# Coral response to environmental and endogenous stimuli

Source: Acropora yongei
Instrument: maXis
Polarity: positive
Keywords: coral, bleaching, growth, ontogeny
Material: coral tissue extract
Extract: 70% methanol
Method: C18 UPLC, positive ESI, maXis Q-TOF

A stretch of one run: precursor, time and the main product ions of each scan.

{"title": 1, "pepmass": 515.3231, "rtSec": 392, "Mz": [515.318,451.425,391.253,386.267,344.389,341.205,335.068,326.904,321.051,311.116,281.116,262.944,259.101,226.949,203.059,191.144,166.055,153.054], "int": [100,6,7,8,8,8,6,6,7,8,9,8,6,8,13,8,7,8]}

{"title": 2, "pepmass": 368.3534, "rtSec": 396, "Mz": [333.165,287.905,274.929,269.090,257.223,205.051,202.124,181.112,176.085,168.084,162.129,162.093,146.095,135.082,134.101,132.042,131.081,91.052], "int": [84,75,67,86,73,75,87,75,72,90,67,66,100,68,70,79,92,81]}

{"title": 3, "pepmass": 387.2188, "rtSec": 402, "Mz": [367.182,325.325,324.325,312.004,311.196,299.118,293.177,275.095,271.122,229.137,227.897,225.040,199.088,184.084,169.097,143.084,109.099,106.073], "int": [40,20,100,24,19,22,20,20,19,18,20,18,22,23,18,22,18,18]}

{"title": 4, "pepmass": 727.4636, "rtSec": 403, "Mz": [727.461,669.361,524.782,490.291,480.182,461.301,425.306,419.184,401.248,395.255,374.244,327.141,320.872,284.156,244.995,219.100,184.073,139.034], "int": [100,12,11,11,14,11,12,12,11,11,16,15,15,13,14,12,13,13]}

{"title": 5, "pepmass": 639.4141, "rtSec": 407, "Mz": [639.419,467.115,457.155,443.686,397.236,386.841,374.229,373.232,357.165,341.213,325.211,325.182,292.122,289.153,253.129,249.111,185.079,184.073], "int": [25,8,8,8,8,9,6,24,7,7,7,9,9,7,7,8,7,100]}

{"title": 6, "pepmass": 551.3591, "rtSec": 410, "Mz": [551.357,548.780,464.234,462.272,461.241,451.493,367.259,341.306,339.139,329.142,323.215,321.265,307.203,219.097,190.100,184.076,123.086,121.100], "int": [100,20,17,26,18,18,17,19,25,21,17,18,20,19,19,19,23,19]}

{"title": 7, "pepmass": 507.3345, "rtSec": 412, "Mz": [507.335,505.329,505.254,504.364,485.355,400.328,352.662,351.896,297.195,294.908,277.208,248.063,236.917,218.161,210.999,169.087,160.126,142.051], "int": [100,15,18,15,16,16,16,18,16,20,15,15,14,17,17,15,15,17]}

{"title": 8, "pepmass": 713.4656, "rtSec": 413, "Mz": [485.197,452.228,451.378,420.130,413.236,390.286,390.199,387.202,377.276,375.238,373.233,371.159,363.288,363.213,336.994,319.170,301.171,243.940], "int": [16,21,19,18,20,17,15,21,16,19,40,15,18,100,23,23,16,17]}

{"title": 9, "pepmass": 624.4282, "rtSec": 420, "Mz": [575.182,485.257,477.907,444.797,434.208,433.209,399.233,356.266,333.888,327.835,327.183,224.102,194.118,185.071,184.102,184.072,139.073,104.102], "int": [8,7,8,7,7,9,20,7,9,12,8,8,7,19,10,100,8,7]}

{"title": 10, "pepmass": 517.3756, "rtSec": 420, "Mz": [497.201,461.240,461.193,416.214,397.354,379.885,373.154,355.163,321.142,293.046,279.146,265.044,199.065,153.993,147.948,128.041,123.077,107.091], "int": [70,50,50,62,77,54,51,100,45,47,63,58,54,44,47,48,46,62]}

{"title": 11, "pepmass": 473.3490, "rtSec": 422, "Mz": [473.344,471.317,451.284,406.920,358.866,277.105,266.924,255.082,217.183,207.097,193.080,191.042,180.978,179.976,168.937,143.028,142.944,136.086], "int": [100,13,13,13,13,16,14,17,13,19,13,13,14,18,13,21,13,22]}

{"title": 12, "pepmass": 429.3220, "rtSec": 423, "Mz": [429.316,427.484,311.292,279.020,276.936,270.902,255.166,246.052,243.095,227.135,226.155,221.063,212.096,184.068,149.098,137.091,127.012,113.061], "int": [100,11,15,16,11,12,14,18,12,14,13,11,13,11,18,12,15,15]}

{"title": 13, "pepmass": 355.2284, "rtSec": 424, "Mz": [186.130,177.158,174.124,171.114,169.103,160.116,148.080,147.113,147.082,146.931,145.107,143.080,131.088,121.101,117.071,108.080,107.077,105.072], "int": [87,60,70,86,59,73,82,82,64,54,70,57,93,57,100,56,57,59]}

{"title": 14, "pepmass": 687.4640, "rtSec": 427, "Mz": [643.844,628.369,617.378,473.338,459.328,433.277,356.226,355.223,330.906,310.151,262.930,253.161,226.952,194.111,184.073,165.109,133.089,131.069], "int": [14,13,12,14,14,13,34,100,12,14,12,12,16,13,14,12,13,12]}

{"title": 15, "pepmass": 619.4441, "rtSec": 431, "Mz": [619.435,572.341,537.245,501.373,457.333,431.356,419.281,403.043,399.253,336.241,309.239,307.227,291.234,290.053,271.111,236.056,233.164,197.071], "int": [100,24,17,17,17,14,14,24,15,16,17,17,17,17,21,17,15,16]}

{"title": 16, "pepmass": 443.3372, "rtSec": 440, "Mz": [443.333,441.321,427.258,379.095,331.264,310.873,303.267,259.126,249.187,219.065,203.019,186.074,184.073,169.110,157.013,155.082,154.092,109.096], "int": [100,15,15,19,15,15,16,14,14,15,14,13,18,18,18,16,17,17]}

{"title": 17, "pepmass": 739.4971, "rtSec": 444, "Mz": [737.546,606.403,527.803,503.956,403.281,402.278,401.263,385.224,383.248,382.298,382.243,381.240,370.189,322.924,290.172,262.921,184.067,104.106], "int": [8,7,11,7,15,15,11,10,7,8,27,100,8,9,8,8,7,7]}

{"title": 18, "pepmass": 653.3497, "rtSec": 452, "Mz": [653.345,636.337,635.334,624.856,609.351,594.321,593.323,591.346,576.314,575.313,562.294,561.281,549.341,530.761,353.192,319.109,194.937,121.065], "int": [100,21,20,8,8,8,21,17,16,31,11,8,11,8,8,9,8,8]}

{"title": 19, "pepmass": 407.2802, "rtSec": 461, "Mz": [407.276,322.983,313.268,295.155,281.171,281.092,275.135,263.128,237.951,213.042,195.185,183.033,169.049,149.029,137.058,135.117,132.097,105.071], "int": [100,20,15,39,14,11,15,12,12,14,11,12,11,24,13,11,12,14]}

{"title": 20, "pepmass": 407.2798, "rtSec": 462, "Mz": [407.275,391.223,329.114,319.192,295.152,289.137,281.164,275.155,216.127,194.100,184.074,153.057,149.099,149.026,135.081,130.090,118.073,104.106], "int": [100,13,13,19,69,18,25,14,16,17,14,17,17,20,14,15,13,13]}

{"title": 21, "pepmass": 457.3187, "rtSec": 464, "Mz": [390.274,361.144,360.323,349.243,341.223,334.223,332.210,325.160,313.199,295.201,215.930,213.039,211.068,184.065,180.018,158.984,151.146,104.110], "int": [49,48,50,43,50,62,46,48,100,50,42,59,45,51,45,59,47,55]}

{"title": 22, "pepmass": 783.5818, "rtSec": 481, "Mz": [407.276,405.289,404.285,403.281,402.273,386.273,385.270], "int": [6,4,27,100,3,4,11]}

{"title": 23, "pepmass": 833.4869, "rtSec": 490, "Mz": [833.483,831.610,830.598,829.585,812.592,798.572,750.453,620.451,540.214,467.173,456.868,436.886,379.927,378.299,362.296,312.019,226.951,184.074], "int": [38,14,47,20,23,19,15,14,14,17,16,17,16,16,15,14,14,100]}

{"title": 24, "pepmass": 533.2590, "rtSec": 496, "Mz": [533.253,519.241,518.256,517.252,516.251,515.244,505.260,501.240,359.146,317.243,293.723,247.237,245.774,224.095,200.954,184.079,168.937,107.963], "int": [61,14,12,19,26,100,19,13,15,15,13,12,14,16,14,13,18,12]}

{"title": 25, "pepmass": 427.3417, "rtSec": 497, "Mz": [427.340,387.386,345.286,334.191,331.229,293.201,273.075,265.210,255.134,184.071,174.955,173.012,163.106,161.110,158.965,132.986,123.079,119.083], "int": [100,18,14,15,14,13,16,17,15,17,14,14,15,18,15,18,16,18]}

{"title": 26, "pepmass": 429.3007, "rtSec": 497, "Mz": [427.415,427.336,412.296,411.283,389.318,316.163,300.205,295.192,233.113,233.046,216.141,214.142,213.161,189.089,179.048,164.929,158.975,158.098], "int": [16,100,28,57,14,16,16,16,13,13,12,19,12,13,14,13,13,14]}

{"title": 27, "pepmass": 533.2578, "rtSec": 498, "Mz": [533.250,531.384,516.240,515.483,515.247,515.072,465.354,362.792,357.154,335.181,284.123,254.198,235.171,212.949,177.086,158.967,150.119,119.083], "int": [100,16,24,15,65,15,13,14,16,13,20,13,15,12,13,15,16,15]}

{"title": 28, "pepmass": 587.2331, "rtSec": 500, "Mz": [587.227,585.374,544.250,543.238,527.201,513.219,511.212,483.227,482.220,456.223,422.854,399.372,330.909,313.707,277.174,237.112,228.886,164.104], "int": [100,9,13,13,14,8,8,12,9,10,8,8,9,12,8,8,8,9]}

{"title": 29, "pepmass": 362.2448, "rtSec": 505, "Mz": [359.258,348.143,339.221,332.253,305.148,300.880,181.042,179.141,159.135,158.967,133.096,123.086,122.980,119.087,109.103,107.968,104.972,102.951], "int": [72,56,56,60,43,97,53,67,63,57,43,100,95,82,80,56,43,66]}

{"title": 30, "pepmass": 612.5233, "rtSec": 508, "Mz": [612.520,535.435,391.112,381.299,356.158,351.187,317.164,312.148,305.152,297.204,251.123,239.237,173.072,147.098,144.103,131.033,123.117,95.083], "int": [100,14,13,14,14,17,14,13,13,40,13,25,13,15,14,16,17,15]}

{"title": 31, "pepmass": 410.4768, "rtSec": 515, "Mz": [410.473,408.746,408.364,375.277,372.149,371.155,349.210,349.154,245.101,221.117,215.153,197.061,186.224,184.071,173.080,150.131,136.002,123.042], "int": [100,7,9,10,8,9,11,12,11,9,13,8,13,7,14,9,7,12]}

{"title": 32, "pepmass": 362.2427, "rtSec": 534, "Mz": [362.238,241.052,230.067,226.951,195.945,192.025,179.146,160.973,158.964,149.028,107.971,102.952], "int": [100,11,8,11,9,13,14,16,11,14,13,10]}

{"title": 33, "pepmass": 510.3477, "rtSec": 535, "Mz": [510.344,508.531,508.334,507.370,467.803,449.791,446.853,425.244,423.232,422.794,419.315,371.164,339.241,330.099,293.174,258.141,227.087,121.059], "int": [100,15,16,16,13,12,17,12,15,17,12,13,18,15,13,12,14,13]}

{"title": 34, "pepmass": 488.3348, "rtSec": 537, "Mz": [488.333,486.500,447.998,444.264,435.243,421.249,353.276,295.133,268.944,265.972,230.933,218.921,213.193,200.951,159.966,158.957,144.079,98.068], "int": [100,10,8,9,8,8,7,8,7,10,7,8,10,10,13,8,9,9]}

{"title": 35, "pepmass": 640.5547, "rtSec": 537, "Mz": [640.557,638.578,638.528,638.452,368.901,298.212,297.204,285.273,226.958,217.944,216.932,203.170,200.951,195.171,177.163,158.960,111.087,107.969], "int": [100,9,14,9,9,10,13,9,11,10,10,9,9,27,9,10,9,8]}

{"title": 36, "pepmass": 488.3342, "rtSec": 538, "Mz": [488.335,486.755,486.254,485.372,457.347,415.274,369.249,360.169,350.886,331.772,268.967,242.847,226.943,216.924,200.948,193.083,165.924,158.955], "int": [100,10,9,12,16,11,12,12,13,13,14,9,12,13,18,17,10,11]}

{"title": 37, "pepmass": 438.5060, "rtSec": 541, "Mz": [438.501,436.442,416.202,399.253,371.162,355.189,348.793,303.149,301.098,243.281,243.169,242.295,214.248,186.217,142.082], "int": [100,6,3,4,2,3,3,3,2,4,4,3,2,4,4]}

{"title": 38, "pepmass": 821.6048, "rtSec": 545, "Mz": [821.598,819.597,764.532,764.482,763.464,761.501,759.214,603.673,506.914,472.891,464.919,455.199,417.295,294.924,277.927,243.033,184.075,176.993], "int": [100,15,21,23,18,14,22,14,14,13,15,17,14,15,15,14,40,13]}

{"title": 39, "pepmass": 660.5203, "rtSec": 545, "Mz": [641.517,599.470,567.732,519.494,518.491,501.475,500.483,429.226,420.905,264.274,263.252,262.290,262.252,246.230,238.847,165.164,151.144,133.098], "int": [16,18,16,100,87,18,66,20,18,15,23,18,33,16,17,16,17,14]}

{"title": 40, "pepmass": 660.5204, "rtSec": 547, "Mz": [657.452,598.456,568.377,519.491,518.571,518.490,501.480,500.482,320.868,280.265,263.247,262.251,252.875,245.227,244.976,200.960,154.027,142.024], "int": [14,32,12,43,14,100,24,54,19,12,29,56,16,16,12,11,11,14]}

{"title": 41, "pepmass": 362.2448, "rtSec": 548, "Mz": [275.203,261.145,240.057,230.056,226.953,179.135,176.966,165.125,159.974,158.963,151.073,150.057,149.096,97.096,90.976], "int": [37,37,43,45,74,43,42,70,65,100,69,43,63,56,92]}

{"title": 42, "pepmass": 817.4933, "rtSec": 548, "Mz": [817.486,814.579,761.461,711.719,613.400,611.836,558.369,516.292,515.266,479.880,437.195,388.836,226.952,200.958,184.068,158.964,151.131,103.034], "int": [100,8,9,8,11,11,11,9,12,8,8,10,11,10,10,8,11,10]}

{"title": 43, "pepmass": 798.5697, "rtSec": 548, "Mz": [795.606,765.577,764.530,583.512,568.837,558.871,496.283,476.872,391.166,288.933,265.115,252.879,238.085,226.954,200.960,185.074,184.072,161.137], "int": [13,19,22,13,13,12,16,14,12,13,12,13,13,12,16,15,100,14]}

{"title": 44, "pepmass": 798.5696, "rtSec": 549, "Mz": [794.608,764.579,755.529,678.769,591.420,507.129,461.343,453.261,355.234,310.922,238.137,214.167,186.073,185.076,184.072,158.967,123.112,104.110], "int": [12,20,15,14,21,13,19,13,12,13,16,12,12,16,100,13,16,12]}

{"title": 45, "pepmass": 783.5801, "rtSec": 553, "Mz": [764.553,414.268,413.265,395.300,394.299,393.296,226.949,184.073], "int": [5,17,62,4,34,100,6,15]}

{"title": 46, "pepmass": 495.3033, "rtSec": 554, "Mz": [495.298,488.788,476.472,470.224,433.217,381.271,350.866,330.891,322.195,288.970,242.847,226.947,225.162,219.132,216.913,210.074,174.126,158.962], "int": [100,6,11,9,8,9,9,6,10,6,6,8,13,8,10,9,10,15]}

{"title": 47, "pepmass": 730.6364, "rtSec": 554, "Mz": [616.842,413.258,394.895,394.307,394.296,393.440,393.298,373.231,361.302,361.200,351.093,320.857,310.927,263.262,255.910,242.961,226.945,184.070], "int": [12,13,12,25,21,18,100,14,12,11,13,14,14,15,13,11,13,12]}

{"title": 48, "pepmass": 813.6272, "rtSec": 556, "Mz": [650.838,609.646,472.903,444.312,443.310,419.292,414.870,400.211,393.292,390.870,388.839,336.920,236.132,226.951,200.953,158.960,150.125,123.946], "int": [9,9,16,34,100,9,9,10,9,10,9,8,10,9,9,8,8,10]}

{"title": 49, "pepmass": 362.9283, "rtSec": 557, "Mz": [361.365,361.238,360.949,321.106,305.144,304.258,294.926,287.165,227.949,226.942,220.102,213.018,209.077,193.002,161.076,158.964,150.125,90.979], "int": [54,100,37,45,46,58,58,54,77,59,82,46,68,80,34,77,58,68]}

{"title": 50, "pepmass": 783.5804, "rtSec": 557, "Mz": [765.556,764.549,482.349,472.920,447.900,446.897,415.304,413.268,394.339,394.297,393.293,313.135,288.911,226.950,200.945,185.078,184.073,158.961], "int": [14,24,14,11,12,17,12,56,12,20,100,13,11,17,12,15,67,13]}

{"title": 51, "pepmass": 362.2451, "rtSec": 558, "Mz": [362.240,355.166,346.158,344.236,308.145,291.224,288.172,265.138,258.265,229.772,226.949,210.940,179.141,158.963,124.086,122.977,97.100,90.975], "int": [100,6,5,6,8,9,5,8,9,5,9,9,19,17,8,8,6,10]}

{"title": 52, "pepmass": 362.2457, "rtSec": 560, "Mz": [362.243,347.186,344.244,317.243,277.968,240.058,235.214,226.950,161.132,158.965,123.082,109.101,106.976,106.958,104.959], "int": [100,4,7,12,11,6,9,21,12,17,7,11,6,6,6]}

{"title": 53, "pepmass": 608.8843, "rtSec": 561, "Mz": [508.310,479.250,404.945,393.291,354.931,307.242,303.185,282.890,268.931,262.869,254.950,242.947,226.949,219.218,200.952,181.091,150.131,133.979], "int": [12,10,11,9,9,11,9,10,10,10,10,8,14,14,100,9,11,9]}

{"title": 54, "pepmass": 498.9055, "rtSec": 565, "Mz": [497.326,459.199,441.228,437.266,435.329,434.893,414.211,373.139,362.930,294.935,277.881,255.115,243.943,226.950,159.970,158.963,150.125,127.074], "int": [12,12,14,11,18,13,12,15,14,29,16,17,17,100,14,62,17,13]}

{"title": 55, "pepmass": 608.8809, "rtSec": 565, "Mz": [607.365,541.428,477.359,413.252,406.956,393.279,336.938,330.207,317.100,311.115,307.077,270.866,268.937,248.882,200.951,158.967,134.997,123.035], "int": [12,12,12,13,10,11,12,11,11,11,14,14,11,11,100,10,14,15]}

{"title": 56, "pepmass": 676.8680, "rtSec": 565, "Mz": [568.814,472.896,404.916,394.321,393.300,385.292,379.920,379.831,363.940,351.131,347.259,336.927,322.864,320.871,269.943,226.976,200.953,158.962], "int": [11,12,12,13,11,11,13,11,12,12,13,29,12,11,11,13,100,15]}

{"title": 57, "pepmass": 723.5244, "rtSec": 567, "Mz": [721.466,558.833,547.846,521.862,493.193,486.367,485.893,463.902,461.073,453.150,393.293,298.885,259.930,249.258,243.943,242.943,226.950,200.953], "int": [74,48,50,45,50,54,46,44,44,45,83,49,71,47,44,68,74,100]}

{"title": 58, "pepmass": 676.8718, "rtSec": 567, "Mz": [674.518,656.768,616.521,434.378,423.845,419.334,337.922,337.878,323.311,320.859,305.179,294.944,267.076,226.957,216.921,200.950,158.962,123.084], "int": [15,15,20,17,21,19,18,18,20,20,19,16,18,15,15,100,17,17]}

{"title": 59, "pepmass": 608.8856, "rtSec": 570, "Mz": [607.382,527.248,473.348,471.337,393.291,345.129,336.879,335.026,319.154,252.868,250.192,236.135,226.951,222.850,216.913,200.952,158.963,123.043], "int": [16,14,13,12,21,15,16,12,12,23,19,18,12,12,12,100,12,17]}

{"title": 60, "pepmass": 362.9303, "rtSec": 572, "Mz": [345.235,317.158,305.136,296.866,276.245,232.057,230.048,226.947,219.171,191.147,179.140,158.964,149.077,137.093,123.078,111.076,109.066,90.974], "int": [34,42,32,35,42,67,56,31,41,44,100,78,32,36,96,31,39,38]}
